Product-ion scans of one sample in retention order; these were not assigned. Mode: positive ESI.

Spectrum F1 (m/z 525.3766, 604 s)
mz;intensity
227.198;48
525.374;1000

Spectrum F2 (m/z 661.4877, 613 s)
mz;intensity
658.452;9
661.486;1000

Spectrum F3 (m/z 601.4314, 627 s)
mz;intensity
599.447;584
601.428;1000

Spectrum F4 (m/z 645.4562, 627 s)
mz;intensity
643.471;40
645.454;1000

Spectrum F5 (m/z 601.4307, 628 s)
mz;intensity
135.043;52
599.449;216
601.427;1000

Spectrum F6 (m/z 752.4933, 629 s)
mz;intensity
133.086;37
144.074;38
166.094;42
177.111;43
188.103;29
333.190;38
421.235;37
463.252;36
752.489;1000

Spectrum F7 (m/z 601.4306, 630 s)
mz;intensity
135.045;70
136.046;15
269.116;15
270.113;11
599.449;52
601.427;1000

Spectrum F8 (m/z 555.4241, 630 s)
mz;intensity
553.363;41
553.403;44
555.421;1000

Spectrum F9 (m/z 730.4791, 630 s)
mz;intensity
133.086;30
144.076;46
166.089;33
177.112;22
210.116;33
221.140;21
333.195;19
336.253;21
377.213;22
421.241;15
728.491;24
730.476;1000

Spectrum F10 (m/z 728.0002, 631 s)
mz;intensity
133.086;858
144.075;368
166.089;1000
169.203;198
177.112;814
178.115;186
188.104;323
210.117;363
221.136;233
265.165;284
333.186;370
341.331;291
377.214;209
421.240;333

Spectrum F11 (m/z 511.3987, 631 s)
mz;intensity
511.307;15
511.397;1000

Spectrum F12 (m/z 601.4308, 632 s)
mz;intensity
135.046;19
189.057;22
599.456;24
601.429;1000

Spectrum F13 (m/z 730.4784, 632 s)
mz;intensity
133.085;38
144.074;63
177.115;54
221.138;35
727.996;31
730.475;1000

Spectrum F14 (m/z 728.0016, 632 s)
mz;intensity
133.086;1000
144.075;274
166.090;359
177.112;431
188.103;283
377.212;318

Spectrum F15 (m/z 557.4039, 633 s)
mz;intensity
497.370;11
555.423;27
557.402;1000

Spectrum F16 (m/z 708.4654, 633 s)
mz;intensity
133.086;35
144.076;35
166.088;37
177.113;30
188.106;22
210.113;40
243.124;13
254.141;16
333.189;15
334.192;23
341.345;13
375.196;15
377.214;30
421.226;25
435.223;15
701.402;15
708.464;1000

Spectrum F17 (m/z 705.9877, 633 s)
mz;intensity
117.094;221
127.153;213
133.087;1000
144.076;766
166.088;633
177.113;775
188.103;533
199.092;242
210.112;441
221.138;479
232.130;324
254.142;279
333.187;318
377.214;592
421.245;234
485.351;205

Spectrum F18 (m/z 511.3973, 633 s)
mz;intensity
511.393;1000

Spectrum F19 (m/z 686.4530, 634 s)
mz;intensity
133.085;34
144.076;55
166.088;45
177.111;44
188.102;15
221.139;27
232.130;25
265.169;13
333.186;26
377.213;40
543.372;15
686.450;1000

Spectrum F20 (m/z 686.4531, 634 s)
mz;intensity
133.087;31
144.076;32
166.089;16
177.110;27
188.102;11
210.114;25
221.138;23
232.135;8
243.113;9
254.144;9
289.159;11
333.188;16
377.213;16
378.221;9
419.220;15
421.238;19
457.307;8
458.318;8
485.342;12
684.385;12
686.448;1000

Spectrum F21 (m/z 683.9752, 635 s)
mz;intensity
117.088;163
133.085;736
141.167;143
144.075;835
166.089;1000
177.113;808
188.102;375
210.114;334
221.135;330
333.185;388
377.209;505
421.241;319
441.309;143
443.295;143
471.327;253
614.340;223
657.366;147

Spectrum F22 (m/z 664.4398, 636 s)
mz;intensity
122.064;8
131.072;13
133.086;36
144.077;32
166.091;19
177.113;33
188.099;21
210.117;9
221.137;13
289.159;9
314.251;9
333.186;12
375.194;15
377.212;18
421.240;22
543.372;8
567.295;9
613.331;9
657.368;10
658.373;8
664.438;1000

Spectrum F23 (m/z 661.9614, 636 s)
mz;intensity
117.091;208
133.087;806
134.091;204
144.077;693
166.091;501
177.111;890
183.205;188
188.101;244
199.094;149
210.114;224
221.137;306
243.121;167
314.239;165
333.190;296
375.193;159
377.214;379
378.220;185
421.237;457
485.343;177
499.367;293
567.286;153
659.471;1000

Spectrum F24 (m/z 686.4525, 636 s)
mz;intensity
133.086;51
144.077;62
166.090;62
210.118;35
686.451;1000

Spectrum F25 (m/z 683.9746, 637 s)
mz;intensity
133.085;414
144.077;394
166.089;1000
177.112;474
210.115;520
377.209;371

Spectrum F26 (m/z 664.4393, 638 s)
mz;intensity
133.086;35
144.076;40
166.091;38
177.110;24
188.105;27
210.113;17
221.140;21
232.131;18
254.141;18
309.280;16
331.170;17
333.182;21
419.219;16
421.242;16
499.378;17
660.479;17
661.477;19
662.479;29
664.438;1000

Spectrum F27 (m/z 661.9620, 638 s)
mz;intensity
117.092;54
133.087;122
144.078;160
166.089;67
177.112;181
188.103;92
333.187;95
377.218;52
469.351;55
659.470;1000

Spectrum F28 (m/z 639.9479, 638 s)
mz;intensity
133.087;955
144.076;1000
166.089;707
177.112;867
188.103;644
199.096;158
210.116;282
221.137;352
311.292;261
333.190;363
334.189;142
375.202;275
377.215;395
421.236;429
427.297;193
441.319;158
463.253;218
469.349;171
499.353;149
529.372;140
569.313;161
595.334;138
613.351;142
637.373;171

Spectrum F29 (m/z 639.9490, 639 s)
mz;intensity
124.079;294
133.087;1000
144.078;861
166.090;657
177.110;944
188.102;503
221.140;426
232.128;159
265.161;154
333.188;397
377.214;367
413.285;213
421.242;466
457.313;198
471.331;220
481.262;203
485.334;170

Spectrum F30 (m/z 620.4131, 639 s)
mz;intensity
117.090;11
133.084;28
144.079;29
166.089;40
177.113;28
188.102;14
210.114;13
221.139;33
333.188;19
377.214;13
419.226;11
421.243;14
569.307;16
613.335;14
617.449;21
618.599;17
620.410;1000

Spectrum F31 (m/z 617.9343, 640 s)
mz;intensity
124.080;48
133.086;177
144.076;232
166.089;174
177.111;250
188.100;107
221.138;70
265.164;42
295.310;37
333.186;65
334.187;42
377.213;81
421.239;73
455.340;45
471.327;40
485.337;38
499.354;43
569.314;40
613.348;75
615.441;1000

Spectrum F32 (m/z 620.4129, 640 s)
mz;intensity
133.085;27
144.077;31
166.090;28
177.112;35
188.101;12
210.116;10
221.142;7
232.127;7
333.186;16
336.758;9
377.214;25
378.212;9
419.224;8
421.237;8
525.293;8
569.303;10
613.336;9
617.444;10
618.453;11
618.590;10
620.410;1000

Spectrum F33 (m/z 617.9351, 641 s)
mz;intensity
117.092;61
131.068;56
133.086;367
144.077;498
155.095;76
166.089;274
177.111;340
188.099;164
199.094;54
210.115;65
221.136;159
232.127;53
265.161;68
331.176;52
333.186;167
377.215;115
378.213;53
419.217;62
421.237;54
463.246;62
613.332;69
615.443;1000

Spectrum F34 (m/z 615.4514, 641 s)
mz;intensity
102.065;91
124.079;75
133.085;277
144.076;300
155.099;62
166.089;218
177.112;225
188.103;112
199.126;53
221.137;128
265.163;63
377.213;111
421.240;93
429.270;53
457.308;66
507.275;52
569.313;89
613.338;150
613.425;62
615.443;1000

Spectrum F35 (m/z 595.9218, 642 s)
mz;intensity
124.081;185
131.072;141
133.087;854
144.076;778
166.088;521
177.111;1000
183.210;181
188.104;504
221.137;248
265.168;164
333.186;329
375.197;168
377.214;489
378.215;148
413.282;176
419.221;246
421.240;245
422.237;156
463.246;197
465.271;164
471.332;208
513.364;254

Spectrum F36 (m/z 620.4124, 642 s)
mz;intensity
166.088;53
177.111;76
333.186;33
617.453;44
620.410;1000

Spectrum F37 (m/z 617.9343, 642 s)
mz;intensity
133.085;590
144.076;406
177.114;443
333.189;293
377.214;224
441.322;268
615.440;1000

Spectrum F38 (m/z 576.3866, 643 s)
mz;intensity
133.085;46
144.077;44
166.090;32
177.113;22
178.119;11
188.102;29
210.116;10
333.187;34
349.179;10
377.214;41
399.275;11
413.291;11
419.222;12
421.240;13
427.310;10
483.370;10
525.293;13
569.317;11
576.385;1000

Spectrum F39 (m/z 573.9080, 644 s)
mz;intensity
133.087;525
135.100;98
144.075;519
155.097;127
166.089;322
177.111;814
188.103;182
199.091;98
221.140;207
289.163;165
310.196;110
377.214;335
413.291;120
419.226;124
421.240;220
422.250;137
443.293;104
455.343;129
463.250;109
481.264;105
526.283;114
551.288;102
569.317;147
571.416;1000

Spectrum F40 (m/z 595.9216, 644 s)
mz;intensity
133.087;1000
144.076;544
166.092;882
177.111;777
188.101;387
333.188;348
377.211;803
463.248;351
569.314;466

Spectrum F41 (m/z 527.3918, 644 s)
mz;intensity
527.391;1000

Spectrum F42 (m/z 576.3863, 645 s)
mz;intensity
133.088;64
144.075;109
166.089;59
177.112;60
188.100;44
215.128;31
221.136;38
333.183;48
377.211;49
465.267;32
499.347;31
576.383;1000

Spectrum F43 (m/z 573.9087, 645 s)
mz;intensity
133.086;502
134.095;163
144.077;447
166.091;439
177.110;443
210.114;187
221.138;294
377.219;264
421.239;177
525.283;214
569.311;225
571.419;1000

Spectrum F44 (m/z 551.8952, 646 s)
mz;intensity
133.085;1000
144.076;828
166.089;630
177.112;949
188.105;383
265.169;357
333.194;352
378.208;296
435.218;296
527.400;272

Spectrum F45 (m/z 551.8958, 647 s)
mz;intensity
97.101;270
133.086;763
144.076;852
166.092;584
177.110;1000
188.104;451
210.115;255
221.133;227
265.168;266
333.186;338
375.187;231
377.211;227
421.238;305
525.287;340

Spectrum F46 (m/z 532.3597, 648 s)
mz;intensity
133.086;36
144.076;34
166.088;26
175.097;15
177.111;30
188.101;14
221.138;18
289.161;19
305.159;17
333.184;17
377.216;15
437.235;16
471.333;15
481.254;20
525.281;24
530.418;18
532.358;1000

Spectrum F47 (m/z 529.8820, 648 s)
mz;intensity
102.064;222
133.087;809
144.077;634
166.088;510
177.112;860
188.100;328
210.110;226
217.101;186
221.135;319
333.186;359
377.215;462
421.241;257
463.248;333
481.263;303
513.377;334
525.290;524
526.296;191
527.390;1000

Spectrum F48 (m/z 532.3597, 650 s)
mz;intensity
133.085;78
144.075;49
177.111;29
333.191;62
377.211;36
419.222;45
421.238;31
485.352;32
499.359;29
529.393;27
532.356;1000

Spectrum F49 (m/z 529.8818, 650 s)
mz;intensity
133.085;441
144.075;213
177.112;433
188.106;182
377.221;159
421.238;140
465.264;176
527.389;1000

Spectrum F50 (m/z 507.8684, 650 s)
mz;intensity
133.086;1000
144.078;632
166.090;556
177.112;823
178.118;389
188.106;406
221.136;483
289.160;413
333.188;521
421.240;573

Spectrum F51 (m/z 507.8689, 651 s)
mz;intensity
133.085;745
144.075;406
166.089;873
177.113;614
221.135;335
333.186;430
377.206;1000
481.271;338

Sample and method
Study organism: Homo sapiens
MS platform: maXis
Preparation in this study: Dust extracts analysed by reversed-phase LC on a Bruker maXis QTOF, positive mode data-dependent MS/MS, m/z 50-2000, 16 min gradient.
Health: no asthma
Material: child mattress dust
Project: Mattress Dust
Tags: asthma
MassIVE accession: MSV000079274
